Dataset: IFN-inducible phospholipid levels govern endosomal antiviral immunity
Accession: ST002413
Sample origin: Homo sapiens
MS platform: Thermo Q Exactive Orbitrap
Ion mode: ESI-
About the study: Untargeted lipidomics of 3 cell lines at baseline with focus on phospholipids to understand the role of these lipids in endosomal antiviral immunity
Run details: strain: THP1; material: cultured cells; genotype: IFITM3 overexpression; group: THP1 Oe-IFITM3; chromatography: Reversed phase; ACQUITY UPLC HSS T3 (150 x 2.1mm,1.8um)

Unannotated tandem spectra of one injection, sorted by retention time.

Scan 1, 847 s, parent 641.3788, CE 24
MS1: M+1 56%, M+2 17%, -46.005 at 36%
<peaks>
[60.977,495]
[61.987,613]
[92.072,905]
[92.077,1000]
[128.071,490]
[351.986,630]
[421.697,521]
[463.273,510]
[497.478,508]
[505.322,685]
</peaks>

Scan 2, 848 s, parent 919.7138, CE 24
<peaks>
[100.933,235]
[115.920,780]
[158.975,509]
[279.234,247]
[547.965,238]
[648.664,262]
[741.604,1000]
[742.614,277]
[870.717,253]
[873.692,338]
</peaks>

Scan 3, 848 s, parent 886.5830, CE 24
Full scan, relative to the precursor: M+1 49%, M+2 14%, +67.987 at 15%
<peaks>
[61.987,48]
[71.961,21]
[112.984,31]
[119.947,20]
[127.000,1000]
[128.004,35]
[134.893,23]
[281.248,49]
[303.233,29]
[540.072,25]
</peaks>

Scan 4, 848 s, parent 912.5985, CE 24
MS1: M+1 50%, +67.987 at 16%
<peaks>
[92.076,50]
[97.928,31]
[127.000,1000]
[136.823,29]
[146.966,57]
[218.212,33]
[223.137,32]
[289.691,31]
[374.927,30]
</peaks>

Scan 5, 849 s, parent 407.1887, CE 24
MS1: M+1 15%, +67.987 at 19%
<peaks>
[75.007,142]
[78.066,115]
[80.996,130]
[193.961,141]
[325.185,826]
[339.201,1000]
[340.205,258]
</peaks>

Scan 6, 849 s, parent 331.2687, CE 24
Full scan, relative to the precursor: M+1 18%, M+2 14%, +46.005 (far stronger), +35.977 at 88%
<peaks>
[92.074,276]
[194.039,185]
[315.194,197]
[331.267,1000]
</peaks>

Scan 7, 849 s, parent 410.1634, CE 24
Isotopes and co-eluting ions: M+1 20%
<peaks>
[51.960,120]
[61.987,297]
[79.055,115]
[261.944,134]
[325.185,1000]
[326.190,203]
</peaks>

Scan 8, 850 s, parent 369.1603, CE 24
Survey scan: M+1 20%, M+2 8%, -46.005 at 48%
<peaks>
[50.922,313]
[61.987,1000]
[119.899,411]
[169.796,411]
[204.194,379]
[287.871,476]
[311.171,774]
</peaks>

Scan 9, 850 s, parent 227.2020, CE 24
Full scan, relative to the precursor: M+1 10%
<peaks>
[57.061,31]
[59.012,117]
[61.987,88]
[92.077,109]
[158.938,42]
[227.202,1000]
</peaks>

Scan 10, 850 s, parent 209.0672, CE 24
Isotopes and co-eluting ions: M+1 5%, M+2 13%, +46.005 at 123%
<peaks>
[59.012,128]
[76.969,303]
[89.924,90]
[92.076,239]
[119.962,350]
[164.895,112]
[191.056,263]
[206.943,107]
[207.013,193]
[209.067,1000]
</peaks>

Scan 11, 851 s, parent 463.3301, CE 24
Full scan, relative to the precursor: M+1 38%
<peaks>
[59.013,1000]
[61.987,326]
[92.020,51]
[92.075,84]
[305.221,64]
[345.074,58]
</peaks>

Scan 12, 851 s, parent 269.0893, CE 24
<peaks>
[59.013,1000]
[92.075,201]
[95.958,117]
[129.901,86]
[132.887,90]
[216.756,89]
[237.872,109]
[245.975,97]
[267.234,121]
</peaks>

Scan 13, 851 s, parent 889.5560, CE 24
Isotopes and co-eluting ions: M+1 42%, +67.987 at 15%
<peaks>
[61.987,1000]
[92.071,133]
[92.076,274]
[102.956,335]
[104.953,152]
[127.000,953]
[128.958,192]
[129.975,703]
[150.048,122]
[560.447,133]
</peaks>

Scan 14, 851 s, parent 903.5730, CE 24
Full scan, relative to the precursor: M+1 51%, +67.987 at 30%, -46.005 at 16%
<peaks>
[83.024,445]
[92.076,398]
[116.927,744]
[141.016,520]
[143.991,1000]
[281.249,375]
[366.097,245]
[784.072,251]
[788.480,223]
[828.204,227]
</peaks>

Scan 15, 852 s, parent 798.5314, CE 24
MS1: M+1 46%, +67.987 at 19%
<peaks>
[61.987,388]
[92.074,638]
[158.976,245]
[253.218,638]
[255.233,447]
[281.249,1000]
[282.254,297]
[402.183,207]
[403.249,208]
[692.794,247]
</peaks>

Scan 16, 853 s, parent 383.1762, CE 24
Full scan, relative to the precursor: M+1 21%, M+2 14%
<peaks>
[59.013,1000]
[61.987,88]
[92.075,116]
[106.118,80]
[186.912,85]
[209.067,84]
[297.153,280]
[323.156,378]
[324.158,117]
[381.374,247]
</peaks>

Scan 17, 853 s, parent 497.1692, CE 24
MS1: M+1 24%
<peaks>
[63.032,207]
[92.071,229]
[92.076,199]
[127.017,226]
[171.984,233]
[497.168,1000]
</peaks>

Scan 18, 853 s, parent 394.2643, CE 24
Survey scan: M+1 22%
<peaks>
[59.013,1000]
[61.017,91]
[61.987,454]
[77.921,65]
[92.076,133]
[311.169,561]
[312.172,91]
[325.186,522]
[326.189,129]
</peaks>

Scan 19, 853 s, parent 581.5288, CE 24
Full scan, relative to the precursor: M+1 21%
<peaks>
[72.103,322]
[76.920,326]
[92.073,1000]
[258.954,322]
</peaks>

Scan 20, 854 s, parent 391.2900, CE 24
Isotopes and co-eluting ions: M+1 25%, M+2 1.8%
<peaks>
[59.013,1000]
[60.016,26]
[92.072,22]
[92.078,22]
</peaks>

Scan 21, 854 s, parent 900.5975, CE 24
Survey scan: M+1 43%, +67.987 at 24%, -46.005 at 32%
<peaks>
[78.065,77]
[92.073,89]
[99.961,77]
[112.985,646]
[125.094,88]
[127.000,229]
[132.043,81]
[141.016,1000]
[217.268,75]
[303.234,89]
</peaks>

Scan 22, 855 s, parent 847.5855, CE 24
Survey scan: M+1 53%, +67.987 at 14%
<peaks>
[59.012,59]
[61.987,1000]
[253.219,44]
[279.234,118]
[280.238,70]
[281.249,301]
[282.253,196]
[283.260,72]
[771.575,78]
[772.579,64]
</peaks>

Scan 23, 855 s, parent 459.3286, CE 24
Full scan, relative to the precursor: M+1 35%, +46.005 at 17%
<peaks>
[51.037,49]
[73.927,32]
[92.074,99]
[114.004,30]
[122.142,35]
[140.166,36]
[161.812,36]
[293.320,39]
[424.264,36]
[459.329,1000]
</peaks>

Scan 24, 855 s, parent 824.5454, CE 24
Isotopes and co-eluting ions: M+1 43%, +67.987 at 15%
<peaks>
[61.987,1000]
[207.065,29]
[279.234,285]
[280.236,61]
[281.249,226]
[282.254,29]
[283.263,62]
[284.270,35]
[742.538,74]
[743.543,36]
</peaks>

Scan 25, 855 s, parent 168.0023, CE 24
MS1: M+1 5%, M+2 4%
<peaks>
[57.033,51]
[59.012,193]
[61.987,769]
[75.004,43]
[83.024,1000]
[92.071,88]
[92.077,103]
[124.957,59]
[125.096,55]
[132.937,52]
</peaks>

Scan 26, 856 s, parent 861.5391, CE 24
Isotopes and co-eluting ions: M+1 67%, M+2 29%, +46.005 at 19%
<peaks>
[61.987,750]
[83.054,164]
[92.076,364]
[102.956,307]
[127.000,370]
[329.249,1000]
[330.251,231]
[353.987,147]
[412.203,161]
[532.662,156]
</peaks>

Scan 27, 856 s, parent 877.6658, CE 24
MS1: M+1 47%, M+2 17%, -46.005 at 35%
<peaks>
[61.987,1000]
[115.920,375]
[116.927,814]
[116.971,673]
[117.928,298]
[281.250,277]
[329.249,386]
[699.557,352]
[741.608,270]
[742.608,286]
</peaks>

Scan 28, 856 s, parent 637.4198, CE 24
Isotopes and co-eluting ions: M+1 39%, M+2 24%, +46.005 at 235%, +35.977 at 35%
<peaks>
[70.899,187]
[113.068,175]
[130.947,212]
[158.129,190]
[232.958,208]
[239.743,198]
[316.002,192]
[505.322,1000]
[506.328,285]
</peaks>

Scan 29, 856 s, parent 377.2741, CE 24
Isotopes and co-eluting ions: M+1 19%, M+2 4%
<peaks>
[53.072,817]
[88.257,875]
[99.550,986]
[133.266,995]
[169.905,1000]
</peaks>

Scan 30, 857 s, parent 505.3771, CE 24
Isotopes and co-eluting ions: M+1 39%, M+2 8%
<peaks>
[59.013,1000]
[75.876,27]
[92.076,31]
[224.151,26]
[325.188,31]
[331.266,25]
[365.951,30]
[445.353,70]
[459.330,131]
[460.328,33]
</peaks>

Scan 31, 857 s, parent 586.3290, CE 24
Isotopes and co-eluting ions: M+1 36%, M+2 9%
<peaks>
[61.987,1000]
[92.072,98]
[92.077,135]
[151.198,64]
[265.145,69]
</peaks>

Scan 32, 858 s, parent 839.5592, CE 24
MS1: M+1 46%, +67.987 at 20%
<peaks>
[61.987,346]
[92.076,228]
[114.868,127]
[214.051,124]
[301.219,165]
[303.233,339]
[305.250,350]
[329.250,1000]
[696.397,136]
[776.562,188]
</peaks>

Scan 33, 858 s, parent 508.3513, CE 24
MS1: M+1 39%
<peaks>
[59.012,813]
[60.049,81]
[61.987,1000]
[86.867,98]
[110.004,90]
[119.996,100]
[225.024,96]
[398.732,118]
[477.157,154]
</peaks>

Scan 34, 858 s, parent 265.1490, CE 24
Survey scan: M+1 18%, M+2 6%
<peaks>
[61.987,260]
[73.043,98]
[73.048,94]
[126.080,117]
[180.033,135]
[199.886,110]
[252.014,116]
[265.148,1000]
</peaks>

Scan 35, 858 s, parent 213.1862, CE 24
<peaks>
[59.012,186]
[61.987,345]
[78.925,92]
[88.897,78]
[124.958,85]
[168.989,107]
[180.033,301]
[197.992,174]
[211.170,110]
[213.186,1000]
</peaks>

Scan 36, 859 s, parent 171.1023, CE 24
<peaks>
[56.041,101]
[59.012,664]
[61.987,275]
[71.049,144]
[84.097,89]
[89.023,304]
[92.074,301]
[127.112,227]
[168.989,184]
[171.102,1000]
</peaks>

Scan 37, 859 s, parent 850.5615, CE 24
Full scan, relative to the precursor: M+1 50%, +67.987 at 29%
<peaks>
[61.987,1000]
[76.897,81]
[89.023,279]
[110.034,84]
[135.175,83]
[283.264,171]
[303.235,114]
[305.250,391]
[656.223,94]
[667.251,109]
</peaks>

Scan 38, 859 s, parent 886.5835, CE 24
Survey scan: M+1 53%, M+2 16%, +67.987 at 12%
<peaks>
[61.987,95]
[92.076,103]
[112.985,59]
[127.000,1000]
[141.016,55]
[291.691,39]
[303.235,43]
[324.937,43]
[424.728,39]
[592.005,41]
</peaks>

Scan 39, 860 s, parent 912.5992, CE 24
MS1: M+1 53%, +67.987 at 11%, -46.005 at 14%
<peaks>
[84.097,54]
[92.075,159]
[112.985,70]
[127.000,1000]
[287.233,49]
[315.345,59]
[449.836,62]
</peaks>

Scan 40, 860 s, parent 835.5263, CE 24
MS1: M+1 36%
<peaks>
[61.987,1000]
[281.248,135]
[282.253,125]
[283.263,152]
[303.234,966]
[304.237,172]
[305.248,356]
[329.251,276]
[750.540,231]
[835.526,157]
</peaks>

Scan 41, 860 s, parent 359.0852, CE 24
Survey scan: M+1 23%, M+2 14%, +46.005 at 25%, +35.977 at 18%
<peaks>
[92.076,674]
[226.988,1000]
[269.036,350]
[297.079,337]
[343.740,337]
</peaks>

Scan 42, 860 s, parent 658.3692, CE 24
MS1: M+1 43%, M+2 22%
<peaks>
[61.987,1000]
[82.137,121]
[84.539,129]
[92.076,190]
[106.672,127]
[124.818,146]
[138.543,147]
[158.672,134]
[310.498,146]
[325.186,183]
</peaks>

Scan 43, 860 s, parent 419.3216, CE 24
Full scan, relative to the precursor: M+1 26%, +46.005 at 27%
<peaks>
[59.012,1000]
[138.857,892]
[250.210,839]
[253.777,740]
[273.151,712]
[393.839,750]
</peaks>

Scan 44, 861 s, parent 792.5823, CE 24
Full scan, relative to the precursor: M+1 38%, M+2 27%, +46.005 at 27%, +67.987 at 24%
<peaks>
[61.987,197]
[255.234,1000]
[256.237,134]
[267.235,110]
[269.250,161]
[281.251,138]
[283.265,174]
[329.249,193]
[718.540,110]
[732.553,108]
</peaks>

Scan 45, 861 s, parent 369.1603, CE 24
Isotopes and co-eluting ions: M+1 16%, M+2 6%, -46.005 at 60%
<peaks>
[61.987,1000]
[67.033,337]
[311.170,832]
[320.897,515]
</peaks>

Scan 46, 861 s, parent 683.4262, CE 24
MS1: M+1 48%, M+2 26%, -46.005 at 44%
<peaks>
[92.075,622]
[174.809,110]
[287.021,116]
[505.323,1000]
[506.326,349]
[637.423,216]
</peaks>

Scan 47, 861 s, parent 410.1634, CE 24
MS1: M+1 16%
<peaks>
[59.960,112]
[61.987,202]
[267.290,140]
[290.927,128]
[325.185,1000]
[326.188,173]
[334.263,131]
[367.768,121]
</peaks>

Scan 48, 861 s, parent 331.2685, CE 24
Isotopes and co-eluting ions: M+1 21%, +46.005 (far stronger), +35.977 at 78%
<peaks>
[70.997,181]
[112.984,204]
[170.848,201]
[331.270,1000]
</peaks>

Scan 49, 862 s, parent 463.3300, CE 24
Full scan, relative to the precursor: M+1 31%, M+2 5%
<peaks>
[59.013,1000]
[61.987,369]
[92.074,174]
[95.928,53]
[311.169,73]
[314.055,62]
[461.331,76]
</peaks>

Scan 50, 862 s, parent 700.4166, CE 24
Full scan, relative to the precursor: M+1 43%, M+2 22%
<peaks>
[61.987,1000]
[171.919,58]
[253.217,61]
[279.234,298]
[280.237,80]
[281.248,156]
[506.324,86]
[507.323,67]
[539.280,61]
[689.394,62]
</peaks>

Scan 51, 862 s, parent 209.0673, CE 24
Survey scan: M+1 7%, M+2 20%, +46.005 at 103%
<peaks>
[59.012,145]
[76.969,331]
[107.925,150]
[119.962,307]
[127.000,209]
[164.895,270]
[191.056,270]
[206.944,149]
[207.013,303]
[209.066,1000]
</peaks>

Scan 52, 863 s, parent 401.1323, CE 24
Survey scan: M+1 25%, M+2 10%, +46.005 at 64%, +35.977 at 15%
<peaks>
[58.008,84]
[72.978,93]
[92.076,98]
[146.812,91]
[155.921,95]
[269.035,1000]
[270.035,224]
</peaks>

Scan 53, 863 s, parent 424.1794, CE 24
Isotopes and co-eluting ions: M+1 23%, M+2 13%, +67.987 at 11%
<peaks>
[61.987,408]
[92.077,284]
[137.081,162]
[141.094,168]
[168.905,153]
[270.770,156]
[296.327,163]
[339.200,1000]
[340.202,346]
[424.178,229]
</peaks>

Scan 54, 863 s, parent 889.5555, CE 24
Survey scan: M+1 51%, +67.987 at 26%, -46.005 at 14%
<peaks>
[61.987,1000]
[102.956,447]
[112.985,243]
[116.928,261]
[126.992,221]
[127.000,779]
[129.975,728]
[429.392,222]
[498.658,242]
[592.593,248]
</peaks>

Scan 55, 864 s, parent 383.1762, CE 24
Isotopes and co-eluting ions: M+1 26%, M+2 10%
<peaks>
[59.013,1000]
[61.987,116]
[92.076,260]
[219.252,80]
[297.153,234]
[323.154,400]
[324.154,110]
[325.185,140]
[335.246,97]
[342.037,90]
</peaks>

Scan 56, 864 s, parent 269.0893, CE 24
<peaks>
[59.013,1000]
[61.987,109]
[87.955,77]
[89.913,94]
[92.073,95]
[174.081,81]
[209.067,115]
[237.873,105]
[244.833,85]
[267.234,217]
</peaks>

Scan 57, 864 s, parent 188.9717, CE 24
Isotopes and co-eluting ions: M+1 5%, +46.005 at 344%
<peaks>
[59.012,372]
[61.987,511]
[83.024,364]
[121.029,851]
[143.869,187]
[156.894,220]
[159.014,179]
[160.977,1000]
[187.133,167]
[188.972,297]
</peaks>

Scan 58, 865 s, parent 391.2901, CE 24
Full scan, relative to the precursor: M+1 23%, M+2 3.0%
<peaks>
[59.013,1000]
[60.016,26]
[92.077,29]
</peaks>

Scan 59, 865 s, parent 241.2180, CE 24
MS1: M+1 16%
<peaks>
[59.013,347]
[61.987,341]
[92.074,79]
[97.016,77]
[184.841,52]
[197.156,79]
[222.152,68]
[225.149,64]
[239.200,57]
[241.218,1000]
</peaks>

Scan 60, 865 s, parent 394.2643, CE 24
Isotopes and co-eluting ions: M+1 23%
<peaks>
[59.013,1000]
[61.987,488]
[92.072,178]
[92.077,152]
[311.170,609]
[312.176,140]
[325.185,645]
[326.190,98]
[345.348,85]
[346.412,92]
</peaks>
